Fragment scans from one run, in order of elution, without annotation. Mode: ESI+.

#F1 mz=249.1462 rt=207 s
249.1448,100 | 129.0529,9 | 225.0707,9 | 173.1355,8 | 206.1200,7 | 175.1125,7 | 181.0907,6 | 105.0392,6 | 191.0563,6 | 208.0715,6 | 176.1099,5 | 204.0765,5 | 245.1136,5 | 233.1205,5

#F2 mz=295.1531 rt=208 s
295.1516,100 | 275.1913,11 | 293.1622,10 | 277.1770,8 | 182.0748,6 | 279.1759,6 | 237.1517,6 | 278.2227,6 | 276.1764,5 | 293.1038,5 | 197.0128,5 | 163.0759,5 | 173.0729,5 | 277.0846,5

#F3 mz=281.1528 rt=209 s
107.0482,100 | 187.1098,87 | 133.0640,71 | 161.0960,40 | 166.0599,31 | 147.0865,26 | 188.1153,25 | 151.1364,24 | 263.1595,22 | 159.0870,22 | 265.1450,21 | 245.1190,21 | 108.0530,20 | 107.0070,19

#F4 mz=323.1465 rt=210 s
323.1501,100 | 321.1642,11 | 307.1721,10 | 191.1405,7 | 305.1604,7 | 171.1177,7 | 183.1062,6 | 321.2056,6 | 111.0754,6 | 247.0805,5 | 288.1588,5 | 289.1737,5 | 153.1346,5 | 181.0902,5

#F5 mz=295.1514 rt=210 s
295.1500,100 | 293.1365,10 | 293.1697,8 | 279.1505,7 | 153.0940,7 | 277.1363,7 | 293.2125,6 | 193.1306,5 | 277.1902,5 | 151.1161,5 | 277.1711,5 | 167.1079,4 | 278.1194,4 | 119.0832,4

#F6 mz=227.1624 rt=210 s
127.0778,100 | 209.1554,57 | 227.1606,54 | 153.0930,28 | 151.1124,24 | 191.1453,20 | 127.0570,17 | 173.1349,14 | 211.1260,13 | 225.1227,10 | 209.0957,9 | 181.1189,9 | 109.0286,9 | 86.0552,8

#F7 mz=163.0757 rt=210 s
163.0727,100 | 105.0359,31 | 105.0078,9 | 107.0729,9 | 101.0876,7 | 153.0210,7 | 105.0601,7 | 91.0580,6

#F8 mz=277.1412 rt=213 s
277.1396,100 | 241.1444,12 | 153.0890,10 | 255.0903,10 | 121.1042,10 | 183.1060,9 | 223.1208,9 | 121.0628,9 | 120.0070,8 | 192.0918,8 | 137.0509,8 | 273.1311,8 | 149.1279,7 | 235.1377,7

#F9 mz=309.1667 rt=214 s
309.1655,100 | 307.1816,9 | 291.1994,8 | 293.2185,7 | 307.2102,7 | 231.1382,6 | 125.0949,5 | 307.1481,5 | 275.2066,5 | 265.1771,5 | 194.1265,4 | 273.1028,4 | 265.2183,4 | 275.1890,4

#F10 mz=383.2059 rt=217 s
381.1846,100 | 381.2244,79 | 381.1305,43 | 123.0408,32 | 97.0635,31 | 167.0596,28 | 290.2174,26 | 365.1854,25 | 211.0945,24 | 195.1026,22 | 290.1564,22 | 305.1628,22 | 165.0305,21 | 125.0964,20

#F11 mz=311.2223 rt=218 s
293.2129,100 | 311.2259,86 | 309.1744,61 | 309.1992,59 | 275.1973,42 | 295.1542,35 | 292.2039,34 | 189.1044,23 | 209.1117,22 | 294.2203,21 | 277.1467,21 | 261.1022,19 | 275.1335,18 | 217.1750,18

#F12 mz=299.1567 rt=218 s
281.1571,100 | 211.0763,50 | 279.1626,34 | 257.2520,30 | 297.1577,28 | 197.0592,28 | 283.1863,22 | 107.0485,21 | 149.0620,19 | 282.1388,18 | 132.9968,16 | 265.1418,16 | 282.1586,16 | 248.0600,15

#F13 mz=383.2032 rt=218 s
383.2028,100 | 381.1960,84 | 290.2124,32 | 381.0969,24 | 365.2334,23 | 367.2077,20 | 191.1087,18 | 179.1001,17 | 297.1805,17 | 192.0721,15 | 277.1545,14 | 209.0866,14 | 368.2010,14 | 291.1862,14

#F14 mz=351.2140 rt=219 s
351.2088,100 | 349.1967,47 | 211.1351,11 | 195.0970,6 | 331.1637,5 | 219.1367,5 | 123.0838,5 | 331.2133,5 | 189.1225,5 | 349.0743,5 | 297.1814,4 | 333.1798,4 | 183.0980,4 | 163.1098,4

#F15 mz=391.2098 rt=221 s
391.2105,100 | 389.2473,30 | 373.1962,10 | 389.1800,10 | 163.0721,7 | 389.2073,7 | 235.0733,7 | 329.1345,6 | 167.0740,6 | 233.0855,6 | 227.1258,6 | 303.0841,6 | 333.1764,6 | 188.0887,6

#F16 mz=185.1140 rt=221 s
185.1166,100 | 169.0822,19 | 97.0441,16 | 164.0875,16 | 145.0804,15 | 127.1103,15 | 163.1096,13 | 124.0755,12 | 149.0944,11 | 167.1299,11 | 180.9146,10 | 85.0284,9 | 181.1268,9

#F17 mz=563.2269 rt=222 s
337.0990,100 | 249.1016,27 | 338.1073,27 | 365.1332,23 | 267.1601,8 | 250.1075,7 | 351.1736,7 | 337.2087,6 | 351.1298,6 | 249.0595,5 | 263.1169,5 | 336.1996,5 | 508.2249,5 | 335.1905,4

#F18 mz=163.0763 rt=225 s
163.0730,100 | 105.0385,45 | 122.0988,18 | 83.0886,18 | 107.0702,15 | 148.0796,14 | 105.0727,11 | 113.0948,11 | 115.9781,9

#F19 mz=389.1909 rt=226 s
389.1932,100 | 387.1826,74 | 387.2361,73 | 369.2482,29 | 167.0752,26 | 369.1372,26 | 185.0660,24 | 157.0947,23 | 230.1763,23 | 109.0577,22 | 371.1782,21 | 121.0833,21 | 178.0354,21 | 175.1504,21

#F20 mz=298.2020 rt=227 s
279.1997,100 | 280.1840,92 | 296.1887,75 | 281.1367,63 | 179.1068,62 | 280.1553,57 | 281.1625,57 | 155.1200,55 | 154.1198,52 | 93.0716,46 | 126.0905,44 | 222.1577,44 | 181.1181,44 | 91.0555,43

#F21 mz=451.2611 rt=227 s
451.2646,100 | 449.2551,44 | 449.2214,32 | 237.1087,23 | 431.2338,13 | 227.1337,10 | 289.0816,10 | 191.1076,6 | 432.2278,6 | 413.1875,5 | 435.2160,5 | 435.2633,5 | 109.0734,5 | 228.1430,5

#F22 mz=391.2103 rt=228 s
391.2081,100 | 233.0725,16 | 389.1756,15 | 389.2300,14 | 221.1151,11 | 203.0690,11 | 372.2652,10 | 290.1916,9 | 145.0894,9 | 179.0961,8 | 219.1495,8 | 337.1928,8 | 133.1001,8 | 237.1313,8

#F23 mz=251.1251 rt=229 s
251.1250,100 | 95.0527,7 | 235.1749,7 | 215.1116,6 | 209.1228,6 | 95.0834,5 | 183.1037,5 | 208.0848,5 | 93.0727,5 | 235.1011,5 | 210.1065,5 | 135.0627,5 | 151.0400,5 | 175.1123,5

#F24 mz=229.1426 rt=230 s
193.1178,100 | 211.0982,82 | 150.0660,48 | 150.0972,43 | 212.0999,40 | 171.1319,40 | 187.1207,38 | 149.0475,37 | 212.1180,37 | 211.1723,33 | 109.0537,31 | 191.1078,31 | 186.9311,30 | 94.0629,30

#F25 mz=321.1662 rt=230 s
321.1644,100 | 319.1571,23 | 319.1891,16 | 203.0993,12 | 305.1648,11 | 125.0984,9 | 161.0863,9 | 213.0331,9 | 78.0576,9 | 197.1494,9 | 229.0590,9 | 253.1443,9 | 131.0878,9 | 254.0481,8

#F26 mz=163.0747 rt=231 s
163.0713,100 | 105.0350,26 | 105.0743,10 | 101.0970,10 | 108.0599,8 | 142.9949,5 | 104.0023,5

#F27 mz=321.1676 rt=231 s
321.1654,100 | 319.1848,14 | 319.1515,11 | 152.1026,8 | 287.1681,8 | 123.0867,8 | 303.1819,8 | 263.1717,8 | 233.1513,7 | 265.1513,7 | 93.0719,7 | 128.1171,7 | 161.0677,7 | 319.1108,7

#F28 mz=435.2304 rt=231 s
435.2354,100 | 433.2238,30 | 433.2617,18 | 233.0755,13 | 432.3325,10 | 433.1426,9 | 417.2645,8 | 225.0772,8 | 291.0825,8 | 359.2063,8 | 319.1266,8 | 223.8124,8 | 419.2707,8 | 432.2408,7

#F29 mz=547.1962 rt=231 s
337.0987,100 | 335.1826,49 | 233.0774,19 | 338.1108,17 | 336.1937,6 | 311.1934,6 | 234.0746,6 | 198.1057,5 | 95.0783,4 | 399.2101,4 | 237.1020,4 | 185.1280,4 | 199.0947,3 | 153.0759,3

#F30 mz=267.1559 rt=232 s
267.1542,100 | 155.1169,13 | 173.0899,13 | 251.1651,12 | 157.0843,11 | 209.1271,11 | 107.0842,9 | 149.0794,8 | 238.1539,8 | 189.9742,8 | 191.0712,7 | 182.1231,7 | 265.1936,7 | 207.1070,6

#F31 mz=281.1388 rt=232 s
263.1693,100 | 99.0805,58 | 123.0478,58 | 279.1683,50 | 95.0853,48 | 151.0742,45 | 255.1429,45 | 247.1750,43 | 87.1003,40 | 167.1173,40 | 197.0197,40 | 213.1944,40 | 203.1221,40 | 246.1498,39

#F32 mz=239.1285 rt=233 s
163.0735,100 | 164.0780,30 | 221.1143,26 | 183.0720,25 | 99.0477,19 | 193.1186,19 | 125.0980,18 | 105.0002,16 | 107.0806,16 | 204.0939,15 | 105.0363,15 | 229.2032,15 | 220.1018,14 | 176.1005,13

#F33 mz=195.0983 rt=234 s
195.0962,100 | 176.1507,21 | 136.0982,16 | 91.0420,14 | 177.0961,14 | 192.1300,14 | 135.1127,12 | 77.9194,12 | 159.1163,11 | 83.0860,11 | 91.0555,11 | 124.0928,11 | 178.1235,10 | 97.0213,10

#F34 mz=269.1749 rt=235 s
177.1257,100 | 93.0730,64 | 149.0995,63 | 195.1447,60 | 107.0784,48 | 253.1719,46 | 251.1940,44 | 149.1337,43 | 208.1180,43 | 85.0674,40 | 195.1245,39 | 139.1147,38 | 153.0796,38 | 147.1154,37

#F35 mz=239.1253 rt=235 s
163.0747,100 | 163.0519,39 | 105.0343,33 | 117.0944,25 | 177.0960,21 | 221.1111,21 | 164.0792,20 | 107.0885,17 | 137.0619,16 | 106.0348,15 | 202.1270,14 | 203.1413,13 | 94.0719,13 | 115.0763,12

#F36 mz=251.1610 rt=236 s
251.1613,100 | 121.0976,6 | 211.1330,6 | 167.1095,6 | 93.0729,6 | 164.0915,6 | 180.1379,5 | 183.0995,5 | 219.0730,5 | 204.1445,4 | 175.1172,4 | 187.1058,4 | 208.0614,4 | 211.0816,4

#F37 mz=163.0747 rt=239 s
163.0707,100 | 105.0379,37 | 107.0765,14 | 105.0138,10

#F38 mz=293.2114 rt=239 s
293.2073,100 | 275.1977,69 | 291.1857,33 | 274.2152,29 | 291.1537,25 | 175.1481,23 | 189.0821,19 | 291.1166,17 | 259.1520,16 | 143.1003,15 | 277.2221,14 | 85.0284,12 | 247.1837,12 | 121.0935,12

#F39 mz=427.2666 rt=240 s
427.2648,100 | 425.2154,17 | 425.2521,8 | 261.1143,6 | 193.1224,5 | 293.2198,5 | 180.0357,5 | 229.1478,4 | 223.1184,4 | 211.1056,3 | 157.0966,3 | 175.1157,3 | 267.1182,3 | 287.1549,3

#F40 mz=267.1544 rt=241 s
267.1531,100 | 251.1849,10 | 109.0589,7 | 126.0990,6 | 86.0695,5 | 251.1365,5 | 133.1080,5 | 209.0720,5 | 100.0419,5 | 138.0939,5 | 199.0339,5 | 249.0548,5 | 249.1923,4 | 163.0821,4

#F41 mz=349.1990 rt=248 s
349.1981,100 | 295.2307,21 | 213.1501,18 | 347.1357,12 | 173.1117,11 | 195.1378,10 | 277.2023,9 | 347.1740,9 | 293.1869,8 | 211.1314,7 | 333.1975,7 | 347.2172,6 | 330.2445,5 | 230.0711,5

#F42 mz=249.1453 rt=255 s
249.1431,100 | 197.0179,8 | 191.1372,7 | 151.0754,6 | 225.9974,6 | 101.0489,6 | 171.1174,6 | 177.1313,6 | 213.1198,6 | 247.1378,6 | 231.1388,5 | 191.1115,5 | 173.1074,5 | 105.0231,5

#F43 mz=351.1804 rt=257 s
349.1984,100 | 349.1518,58 | 179.0679,41 | 161.0977,30 | 277.2161,28 | 291.1803,26 | 143.1089,26 | 335.1874,25 | 335.1447,24 | 167.0489,23 | 107.0682,23 | 171.0353,23 | 336.1854,22 | 333.2215,21

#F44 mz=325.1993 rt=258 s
309.2010,100 | 323.1780,96 | 307.1606,69 | 289.1844,68 | 291.2020,61 | 265.2556,57 | 193.1172,52 | 135.0881,51 | 279.1877,50 | 109.0975,47 | 95.0839,45 | 189.0757,44 | 189.1120,43 | 306.1890,42

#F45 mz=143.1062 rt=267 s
143.1093,100 | 125.0957,36 | 95.0790,22 | 137.0145,19 | 83.0728,17 | 85.0673,15 | 97.0199,4

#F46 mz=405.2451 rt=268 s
387.2438,100 | 403.2043,50 | 387.2027,40 | 369.2212,31 | 189.1123,29 | 227.0965,20 | 245.1348,17 | 163.0731,16 | 153.0784,15 | 367.2345,15 | 369.2508,15 | 249.1258,14 | 385.2040,14 | 403.0951,14

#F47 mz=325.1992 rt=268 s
307.1924,100 | 323.1879,56 | 273.1649,42 | 291.1963,41 | 193.1234,40 | 306.2025,39 | 283.2546,36 | 262.1899,35 | 289.1736,32 | 137.0918,29 | 309.1991,29 | 109.0286,29 | 111.0491,29 | 220.1388,28

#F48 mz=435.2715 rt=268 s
433.2646,100 | 433.2137,82 | 125.0981,30 | 189.1172,24 | 397.2097,23 | 245.1356,22 | 261.1089,22 | 306.1755,18 | 419.2374,17 | 227.1363,16 | 263.1662,16 | 165.0901,16 | 109.1045,16 | 319.1509,15

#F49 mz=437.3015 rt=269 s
435.2598,100 | 435.1924,34 | 295.1960,18 | 99.0420,16 | 123.0527,15 | 86.0943,14 | 419.2964,14 | 182.9980,13 | 189.1628,13 | 113.0587,13 | 421.2954,12 | 141.0724,12 | 249.1475,12 | 219.1005,11

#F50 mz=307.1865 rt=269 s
307.1858,100 | 291.1952,51 | 181.1248,27 | 289.0768,25 | 161.0990,23 | 289.1385,23 | 189.0764,23 | 305.1726,22 | 289.1809,21 | 287.1544,21 | 121.0893,19 | 253.1805,19 | 187.0639,18 | 305.2205,18

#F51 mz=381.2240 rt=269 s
379.1790,100 | 379.2133,73 | 365.2378,42 | 183.1260,28 | 165.0720,28 | 379.2513,27 | 363.2286,23 | 297.0959,20 | 327.2406,20 | 363.1895,20 | 365.1880,18 | 349.1660,18 | 162.0936,17 | 168.0687,17

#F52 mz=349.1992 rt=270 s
349.1952,100 | 347.1911,17 | 189.1116,10 | 155.1061,8 | 311.2271,8 | 173.1159,7 | 167.1121,7 | 249.1439,7 | 293.2099,6 | 99.0768,6 | 329.2075,6 | 347.2339,5 | 229.0961,5 | 177.0795,5

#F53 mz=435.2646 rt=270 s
435.2669,100 | 433.2566,21 | 433.2162,18 | 249.1453,11 | 287.1622,4 | 248.1662,4 | 227.1194,4 | 108.0903,3 | 249.1204,3 | 155.0696,3 | 415.2173,3 | 417.1952,3 | 221.1373,3 | 229.1219,3

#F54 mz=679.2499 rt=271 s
365.1360,100 | 337.1054,45 | 353.2262,19 | 351.2117,19 | 349.1971,18 | 366.1412,17 | 365.1945,6 | 338.0969,5 | 367.2134,5 | 677.3660,4 | 335.1720,4 | 350.1987,4 | 335.1143,4 | 677.3422,4

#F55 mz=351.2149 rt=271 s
351.2121,100 | 349.2003,45 | 193.1309,4 | 349.3076,4 | 195.0887,3 | 189.1180,3 | 251.0849,3 | 261.2246,3 | 160.0730,3 | 275.2018,3 | 221.1540,3 | 251.1690,3 | 277.0300,3 | 247.0797,3

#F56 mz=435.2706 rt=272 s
435.2727,100 | 433.2482,16 | 249.1473,11 | 419.2166,4 | 295.2012,4 | 415.2364,3 | 121.0508,3 | 177.0975,2 | 245.1379,2 | 209.0162,2 | 163.0486,2 | 415.1953,2 | 329.1632,2 | 207.0633,2

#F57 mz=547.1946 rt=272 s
337.1043,100 | 338.1100,23 | 233.0762,21 | 545.3292,18 | 261.0949,11 | 545.2291,7 | 545.2696,7 | 335.1815,6 | 337.0191,6 | 333.2057,5 | 365.1684,5 | 333.1755,5 | 193.1088,5 | 314.2090,4

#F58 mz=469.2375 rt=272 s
261.1117,100 | 467.2168,65 | 233.0778,37 | 467.3081,21 | 173.1085,20 | 211.0976,18 | 267.1413,16 | 191.1080,14 | 419.1938,14 | 187.0896,13 | 149.1023,13 | 433.2632,12 | 451.2203,12 | 252.1423,12

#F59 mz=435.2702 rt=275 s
435.2706,100 | 433.2568,31 | 249.1166,6 | 123.1219,5 | 249.1490,5 | 415.2364,5 | 417.2631,5 | 317.1688,5 | 433.3098,4 | 261.1006,4 | 243.1865,4 | 433.1585,3 | 259.1739,3 | 319.1591,3

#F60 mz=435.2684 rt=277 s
435.2690,100 | 433.2505,19 | 335.1813,8 | 433.1497,5 | 415.2467,4 | 249.1458,4 | 392.2523,3 | 419.2982,3 | 419.2473,3 | 416.2651,3 | 318.1527,3 | 190.1188,3 | 251.1232,2 | 275.2011,2

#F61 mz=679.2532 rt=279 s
365.1338,100 | 337.1050,53 | 366.1466,19 | 338.1079,14 | 367.2122,9 | 351.2014,6 | 335.2184,6 | 337.1755,5 | 677.3826,5 | 337.1991,5 | 365.2367,4 | 369.1843,4 | 353.1816,4 | 363.1685,4

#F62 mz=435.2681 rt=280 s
435.2699,100 | 433.2582,22 | 433.2244,14 | 227.1228,5 | 248.2023,4 | 417.2601,4 | 249.1448,4 | 417.2430,4 | 416.2546,4 | 111.0802,4 | 249.1214,3 | 211.0907,3 | 415.2245,3 | 171.1043,3

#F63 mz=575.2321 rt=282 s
337.1046,100 | 365.1276,50 | 261.1089,46 | 335.1873,26 | 338.1040,21 | 573.3283,21 | 337.0527,18 | 335.2227,13 | 366.1417,12 | 339.1090,11 | 573.2633,11 | 367.1285,10 | 283.1549,9 | 354.2365,9

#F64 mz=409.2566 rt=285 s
407.2390,100 | 407.2106,66 | 277.1684,26 | 297.1443,22 | 215.1367,21 | 239.1360,21 | 318.9501,20 | 339.2155,20 | 201.1692,19 | 163.0778,18 | 194.0432,18 | 195.0969,18 | 256.1730,18 | 149.0613,17

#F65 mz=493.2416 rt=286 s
493.2438,100 | 491.2786,38 | 207.0282,8 | 477.2831,7 | 249.1510,6 | 267.1652,6 | 277.2195,5 | 337.1096,5 | 269.1311,5 | 149.0666,5 | 309.1248,5 | 478.3153,4 | 181.1235,4 | 319.1610,4

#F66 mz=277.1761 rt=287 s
277.1739,100 | 261.2114,6 | 137.1369,5 | 123.0794,4 | 99.0839,4 | 187.1521,4 | 137.0949,4 | 185.1332,4 | 231.1344,4 | 198.1416,4 | 209.0445,3 | 243.0631,3 | 243.1993,3 | 191.0717,3

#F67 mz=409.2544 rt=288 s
409.2552,100 | 407.2382,15 | 269.1446,5 | 333.1635,5 | 151.0709,5 | 357.2147,4 | 221.1155,4 | 329.2155,4 | 270.1727,4 | 127.0812,3 | 259.0747,3 | 391.2159,3 | 251.1284,3 | 135.0720,3

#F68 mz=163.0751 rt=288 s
105.0311,100 | 163.0722,88 | 89.0590,16

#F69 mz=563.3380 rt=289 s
561.3339,100 | 337.1068,40 | 319.1844,29 | 489.2867,22 | 321.2018,18 | 353.2251,17 | 249.1166,17 | 337.1784,16 | 338.1451,15 | 267.1530,14 | 361.1664,14 | 376.1967,14 | 507.2809,14 | 249.1472,14

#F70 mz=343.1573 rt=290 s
163.0742,100 | 164.0788,19 | 105.0359,11 | 164.0595,8 | 341.2449,7 | 189.1131,6 | 341.2003,6 | 201.1653,5 | 297.2289,5 | 175.1470,5 | 277.2205,5 | 143.0813,4 | 138.0923,4 | 225.1140,4

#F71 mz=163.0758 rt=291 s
163.0775,100 | 105.0340,54

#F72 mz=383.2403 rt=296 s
365.2339,100 | 291.1962,91 | 381.1945,32 | 365.3581,29 | 381.2417,27 | 207.1401,20 | 367.2016,19 | 365.1858,18 | 366.2376,18 | 179.1017,15 | 163.1108,15 | 281.0897,13 | 314.1506,13 | 273.1880,11

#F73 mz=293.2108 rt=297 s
275.2003,100 | 247.2068,51 | 277.2171,37 | 177.1285,33 | 163.1089,29 | 121.1001,24 | 95.0871,22 | 107.0845,22 | 175.1156,21 | 276.1962,21 | 257.1460,20 | 179.1026,18 | 223.1267,18 | 165.1295,15

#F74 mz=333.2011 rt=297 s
333.1980,100 | 149.0598,48 | 215.1354,19 | 189.1157,14 | 189.1011,13 | 150.0647,12 | 216.1343,11 | 331.1553,10 | 109.0997,8 | 151.1059,7 | 299.1906,7 | 297.2355,7 | 183.0984,7 | 215.0988,7

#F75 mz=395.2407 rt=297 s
395.2408,100 | 393.1954,35 | 393.2299,25 | 378.2350,15 | 255.1577,15 | 377.2701,12 | 189.1257,11 | 199.0628,10 | 278.1629,10 | 149.0771,10 | 235.2146,10 | 195.1061,9 | 111.0805,9 | 233.0716,9

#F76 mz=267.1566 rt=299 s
267.1547,100 | 249.1522,15 | 249.1816,12 | 249.1216,10 | 167.1071,10 | 251.2071,9 | 113.1265,6 | 153.1346,6 | 250.1108,5 | 209.0620,5 | 149.1362,5 | 239.1443,5 | 171.0701,5 | 135.0792,4

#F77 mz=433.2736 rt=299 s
433.2673,100 | 431.2340,53 | 431.1971,29 | 137.0433,22 | 415.2538,20 | 245.1389,18 | 233.0451,16 | 399.1943,15 | 239.1536,14 | 247.1196,12 | 107.0623,12 | 99.0870,11 | 409.1890,11 | 416.2706,11

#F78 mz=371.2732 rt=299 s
371.2713,100 | 229.1464,39 | 351.2536,31 | 245.1382,25 | 183.1393,23 | 191.1435,23 | 369.2511,19 | 369.1736,16 | 353.2713,15 | 230.1497,15 | 109.1057,15 | 351.1583,14 | 189.1174,13 | 353.1681,13

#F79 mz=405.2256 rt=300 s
405.2239,100 | 229.1462,26 | 403.2494,22 | 403.2234,21 | 403.1678,21 | 163.0717,15 | 351.2200,13 | 235.1323,11 | 201.1779,10 | 403.2852,9 | 130.0867,9 | 149.0965,9 | 265.0985,9 | 158.0583,9

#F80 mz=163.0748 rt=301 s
163.0779,100 | 105.0359,26 | 85.0327,23 | 107.0726,15 | 109.1048,11 | 89.0610,9 | 154.9905,8

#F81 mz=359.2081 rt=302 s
163.0752,100 | 341.1929,68 | 341.2261,44 | 105.0325,42 | 147.0452,42 | 163.0430,37 | 99.0823,36 | 164.0805,31 | 97.0901,26 | 321.2270,23 | 339.2142,23 | 357.2216,22 | 125.0950,21 | 343.1696,19

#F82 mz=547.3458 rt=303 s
337.1046,100 | 387.2447,27 | 233.0761,21 | 338.1083,21 | 545.3352,19 | 545.2932,17 | 335.1830,10 | 97.1028,9 | 529.3454,8 | 335.2215,7 | 125.0975,7 | 337.0267,7 | 529.3036,6 | 217.1426,6

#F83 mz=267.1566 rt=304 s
249.1458,100 | 167.1106,97 | 206.2100,79 | 248.1615,75 | 251.1864,75 | 251.2044,71 | 265.1565,70 | 141.1276,69 | 105.0712,66 | 249.1040,63 | 231.1593,61 | 231.1997,59 | 165.1305,58 | 177.0579,54

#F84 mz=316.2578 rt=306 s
149.0594,100 | 279.2316,34 | 150.0634,15 | 105.0336,15 | 280.2371,11 | 95.0845,9 | 263.2133,7 | 165.1264,6 | 243.1871,5 | 133.0977,5 | 162.1372,5 | 297.2039,4 | 155.1085,4 | 281.2478,4

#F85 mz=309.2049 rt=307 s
309.2016,100 | 291.1902,59 | 307.1693,23 | 292.1989,18 | 193.1245,16 | 245.1854,11 | 293.2063,11 | 229.1319,10 | 189.1112,9 | 293.1591,9 | 179.1287,9 | 99.0686,9 | 168.1214,8 | 91.0557,8

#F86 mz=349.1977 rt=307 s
349.1949,100 | 275.1236,24 | 331.1887,15 | 347.1936,15 | 347.1526,13 | 291.1888,11 | 262.1147,11 | 248.0803,10 | 276.1268,10 | 347.2165,9 | 223.1251,9 | 332.1670,9 | 291.1122,8 | 231.1414,8

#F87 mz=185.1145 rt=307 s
185.1146,100 | 167.1410,18 | 125.0579,10 | 167.1063,8 | 122.0932,7 | 85.1080,5

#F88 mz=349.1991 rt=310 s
349.1955,100 | 261.1086,28 | 277.1227,17 | 331.2536,16 | 331.1896,16 | 287.1209,15 | 141.0344,15 | 331.2031,15 | 183.9144,15 | 151.0987,15 | 209.1164,14 | 347.1997,14 | 125.0962,14 | 105.0357,13

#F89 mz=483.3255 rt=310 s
295.2279,100 | 481.2724,96 | 295.1829,91 | 277.2093,81 | 189.1094,80 | 480.3228,64 | 481.3105,64 | 481.2384,58 | 361.1682,57 | 223.0982,56 | 293.2024,56 | 213.1489,50 | 281.1694,48 | 99.0773,45

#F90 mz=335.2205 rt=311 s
335.2175,100 | 333.2050,10 | 333.1766,8 | 259.1667,4 | 319.1865,3 | 233.1586,3 | 194.1603,3 | 149.0578,3 | 173.0737,2 | 301.1707,2 | 150.0575,2 | 197.0126,2 | 267.1612,2 | 317.1733,2

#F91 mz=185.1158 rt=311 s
95.0624,100 | 99.0783,91 | 167.1071,83 | 121.0906,79 | 183.1010,74 | 85.1012,64 | 139.1084,62 | 145.1054,56 | 93.0688,35

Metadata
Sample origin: Homo sapiens
Acquired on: maXis
Preparation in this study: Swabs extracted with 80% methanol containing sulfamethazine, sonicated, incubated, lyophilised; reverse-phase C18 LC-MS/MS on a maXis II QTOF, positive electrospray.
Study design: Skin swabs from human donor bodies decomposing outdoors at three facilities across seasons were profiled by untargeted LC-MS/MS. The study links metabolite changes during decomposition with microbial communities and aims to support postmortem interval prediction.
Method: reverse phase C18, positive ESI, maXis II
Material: skin swab
Clinical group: deceased
Treatment: decomposition of donor body outdoors
Extract: 80% methanol
Dataset: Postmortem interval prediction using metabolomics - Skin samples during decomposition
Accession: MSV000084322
